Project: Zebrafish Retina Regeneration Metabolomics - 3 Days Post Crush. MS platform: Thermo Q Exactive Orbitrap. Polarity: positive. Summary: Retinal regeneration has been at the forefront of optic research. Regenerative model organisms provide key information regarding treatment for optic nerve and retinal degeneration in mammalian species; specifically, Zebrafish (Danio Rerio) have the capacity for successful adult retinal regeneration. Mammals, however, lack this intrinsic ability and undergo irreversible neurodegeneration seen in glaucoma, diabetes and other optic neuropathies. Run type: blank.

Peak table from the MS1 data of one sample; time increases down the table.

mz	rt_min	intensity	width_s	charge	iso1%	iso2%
172.956	6.50	5.2e4	21	-	-	-
123.092	6.50	3.7e4	13	-	-	-
140.107	6.50	3.0e4	13	-	-	-
208.039	6.52	5.4e4	48	-	-	-
252.109	6.52	3.3e4	10	-	-	-
103.095	6.52	3.2e4	8	-	-	-
158.129	6.54	6.6e4	21	-	-	-
149.953	6.57	7.3e4	13	-	-	-
167.964	6.57	7.3e4	14	-	-	-
181.979	6.57	4.6e4	8	-	-	-
133.960	6.57	4.6e4	77	-	-	-
212.924	6.57	4.4e4	17	-	-	-
250.922	6.57	3.6e4	16	-	-	-
256.154	6.57	3.1e4	6	-	-	-
131.930	6.57	3.0e4	14	-	-	-
155.970	6.59	7.5e4	17	-	-	-
190.979	6.59	5.0e4	10	-	-	-
129.139	6.59	4.5e4	24	-	-	-
191.127	6.59	3.7e4	9	-	-	-
367.891	6.59	3.7e4	10	-	-	-
151.949	6.59	3.6e4	7	-	-	-
137.106	6.59	3.3e4	47	-	-	-
131.162	6.59	3.0e4	5	-	-	-
183.987	6.61	7.1e4	17	-	-	-
208.990	6.61	5.8e4	13	-	-	-
262.916	6.61	4.0e4	13	-	-	-
211.940	6.62	7.8e4	22	-	-	-
170.128	6.62	5.8e4	74	-	-	-
113.071	6.62	5.0e4	318	-	-	-
251.089	6.62	4.4e4	24	-	-	-
172.141	6.62	4.2e4	13	-	-	-
244.905	6.62	4.1e4	13	-	-	-
69.070	6.62	4.0e4	51	-	-	-
371.100	6.62	3.7e4	41	-	-	-
95.086	6.62	3.3e4	19	-	-	-
308.279	6.62	3.2e4	26	-	-	-
288.224	6.62	3.2e4	8	-	-	-
285.932	6.64	6.2e4	15	-	-	-
326.908	6.64	4.3e4	19	-	-	-
223.063	6.64	3.7e4	15	-	-	-
299.073	6.64	3.6e4	12	-	-	-
199.975	6.64	3.4e4	8	-	-	-
246.133	6.64	3.3e4	13	-	-	-
209.946	6.64	3.3e4	7	-	-	-
278.953	6.66	7.8e4	18	-	-	-
196.997	6.66	7.1e4	4	-	-	-
299.947	6.66	6.7e4	15	-	-	-
278.888	6.66	6.4e4	13	-	-	-
314.885	6.66	6.4e4	12	-	-	-
260.877	6.66	6.0e4	14	-	-	-
353.875	6.66	5.7e4	10	-	-	-
294.118	6.66	5.7e4	48	-	-	-
258.921	6.66	4.4e4	7	-	-	-
340.924	6.66	4.3e4	10	-	-	-
110.060	6.66	3.5e4	7	-	-	-
356.946	6.68	7.9e4	14	-	-	-
274.893	6.68	7.8e4	20	-	-	-
292.903	6.68	7.4e4	14	-	-	-
214.987	6.68	6.5e4	51	-	-	-
328.915	6.68	5.9e4	10	-	-	-
210.133	6.68	5.8e4	107	-	-	-
114.094	6.68	5.6e4	21	-	-	-
333.930	6.68	5.4e4	17	-	-	-
313.924	6.68	4.8e4	4	-	-	-
276.931	6.68	4.8e4	13	-	-	-
299.909	6.68	4.5e4	6	-	-	-
370.912	6.68	4.2e4	9	-	-	-
234.081	6.68	3.4e4	18	-	-	-
197.998	6.69	7.3e4	25	-	-	-
145.122	6.69	4.7e4	52	-	-	-
131.974	6.69	4.5e4	9	-	-	-
142.959	6.69	4.4e4	14	-	-	-
276.195	6.69	4.3e4	62	-	-	-
226.159	6.69	4.0e4	23	-	-	-
215.995	6.71	7.1e4	20	-	-	-
227.125	6.71	4.3e4	47	-	-	-
167.143	6.71	4.1e4	103	-	-	-
198.123	6.71	3.9e4	19	-	-	-
158.117	6.71	3.7e4	45	-	-	-
227.164	6.73	4.2e4	26	-	-	-
182.138	6.73	3.9e4	7	-	-	-
151.123	6.73	3.9e4	21	-	-	-
174.985	6.75	8.0e4	22	-	-	-
242.023	6.75	7.7e4	17	-	-	-
289.889	6.75	7.2e4	9	-	-	-
344.931	6.75	6.6e4	20	-	-	-
408.844	6.75	6.0e4	5	-	-	-
153.011	6.75	5.3e4	12	-	-	-
181.014	6.75	5.0e4	17	-	-	-
394.828	6.75	4.6e4	6	-	-	-
182.031	6.75	4.2e4	19	-	-	-
179.091	6.75	4.1e4	8	-	-	-
200.023	6.76	7.1e4	29	-	-	-
156.971	6.76	6.9e4	23	-	-	-
196.996	6.76	6.9e4	9	-	-	-
331.935	6.76	5.7e4	12	-	-	-
276.893	6.76	5.3e4	5	-	-	-
319.920	6.76	5.1e4	14	-	-	-
171.977	6.76	4.4e4	12	-	-	-
197.117	6.76	4.3e4	89	-	-	-
302.907	6.76	3.9e4	8	-	-	-
195.138	6.76	3.6e4	37	-	-	-
143.070	6.76	3.3e4	8	-	-	-
100.957	6.78	6.9e4	23	-	-	-
134.958	6.78	6.3e4	18	-	-	-
188.978	6.78	6.1e4	28	-	-	-
178.981	6.78	5.7e4	17	-	-	-
305.905	6.78	5.4e4	13	-	-	-
116.952	6.78	4.6e4	24	-	-	-
137.107	6.78	4.3e4	51	-	-	-
123.080	6.78	4.3e4	481	-	-	-
113.985	6.78	4.2e4	7	-	-	-
88.040	6.78	4.1e4	152	-	-	-
236.074	6.80	8.1e4	49	-	-	-
335.930	6.80	6.7e4	13	-	-	-
199.006	6.80	5.8e4	13	-	-	-
118.943	6.80	5.4e4	13	-	-	-
195.930	6.80	5.1e4	10	-	-	-
112.018	6.80	4.8e4	16	-	-	-
199.039	6.80	4.7e4	42	-	-	-
209.190	6.80	4.1e4	84	-	-	-
94.065	6.80	3.4e4	12	-	-	-
196.126	6.80	3.2e4	15	-	-	-
198.996	6.82	6.7e4	12	-	-	-
397.827	6.82	5.3e4	16	-	-	-
89.108	6.83	7.6e4	10	-	-	-
122.071	6.83	7.1e4	334	-	-	-
187.133	6.83	5.6e4	574	-	-	-
411.842	6.83	5.2e4	13	-	-	-
135.117	6.83	4.3e4	5	-	-	-
197.007	6.83	3.9e4	18	-	-	-
213.148	6.83	3.8e4	30	-	-	-
350.326	6.83	3.8e4	9	-	-	-
131.533	6.85	8.0e4	19	-	-	-
359.944	6.85	5.3e4	13	-	-	-
223.169	6.85	4.4e4	52	-	-	-
279.905	6.85	3.9e4	14	-	-	-
174.135	6.87	7.0e4	26	-	-	-
180.135	6.87	6.8e4	9	-	-	-
371.100	6.87	4.4e4	389	-	-	-
335.125	6.87	3.8e4	6	-	-	-
152.070	6.87	3.4e4	10	-	-	-
546.487	6.89	3.8e4	6	-	-	-
181.977	6.90	4.7e4	12	-	-	-
292.284	6.90	4.5e4	71	-	-	-
195.174	6.92	4.4e4	80	-	-	-
316.320	6.92	3.7e4	16	-	-	-
199.949	6.94	7.1e4	37	-	-	-
219.047	6.94	7.0e4	87	-	-	-
320.918	6.94	7.0e4	23	-	-	-
144.138	6.94	5.5e4	86	-	-	-
344.865	6.94	5.3e4	9	-	-	-
338.341	6.94	3.7e4	8	-	-	-
347.929	6.96	8.1e4	23	-	-	-
333.913	6.96	8.0e4	23	-	-	-
305.918	6.96	6.4e4	20	-	-	-
97.076	6.96	6.0e4	339	-	-	-
264.892	6.96	6.0e4	13	-	-	-
282.903	6.96	5.0e4	16	-	-	-
213.123	6.96	4.3e4	21	-	-	-
326.908	6.96	4.2e4	10	-	-	-
225.184	6.96	3.8e4	14	-	-	-
218.009	6.96	3.3e4	18	-	-	-
158.969	6.97	8.0e4	19	-	-	-
339.927	6.97	7.3e4	27	-	-	-
185.933	6.97	5.7e4	30	-	-	-
263.876	6.97	4.1e4	9	-	-	-
195.138	6.97	4.0e4	5	-	-	-
238.942	6.99	6.0e4	4	-	-	-
142.960	6.99	5.9e4	14	-	-	-
294.882	6.99	5.1e4	21	-	-	-
339.870	6.99	4.4e4	6	-	-	-
214.929	7.01	7.6e4	6	-	-	-
178.159	7.01	7.6e4	25	-	-	-
196.918	7.01	6.5e4	4	-	-	-
133.965	7.01	4.9e4	15	-	-	-
211.931	7.01	4.4e4	4	-	-	-
340.868	7.03	7.6e4	6	-	-	-
75.936	7.03	7.3e4	19	-	-	-
100.967	7.03	6.9e4	15	-	-	-
354.883	7.03	6.6e4	8	-	-	-
337.869	7.03	4.7e4	4	-	-	-
145.122	7.03	4.4e4	206	-	-	-
194.993	7.03	4.3e4	14	-	-	-
180.159	7.03	3.9e4	14	-	-	-
98.072	7.03	3.3e4	8	-	-	-
203.994	7.04	3.7e4	10	-	-	-
147.113	7.06	6.9e4	13	-	-	-
306.916	7.06	6.6e4	15	-	-	-
103.930	7.06	5.9e4	14	-	-	-
151.123	7.06	4.8e4	9	-	-	-
115.088	7.06	4.1e4	15	-	-	-
137.106	7.06	3.9e4	49	-	-	-
283.900	7.06	3.9e4	12	-	-	-
267.871	7.06	3.1e4	8	-	-	-
149.959	7.06	3.1e4	5	-	-	-
289.292	7.08	3.6e4	20	-	-	-
191.127	7.08	3.6e4	6	-	-	-
175.999	7.10	6.6e4	34	-	-	-
130.097	7.10	6.6e4	16	-	-	-
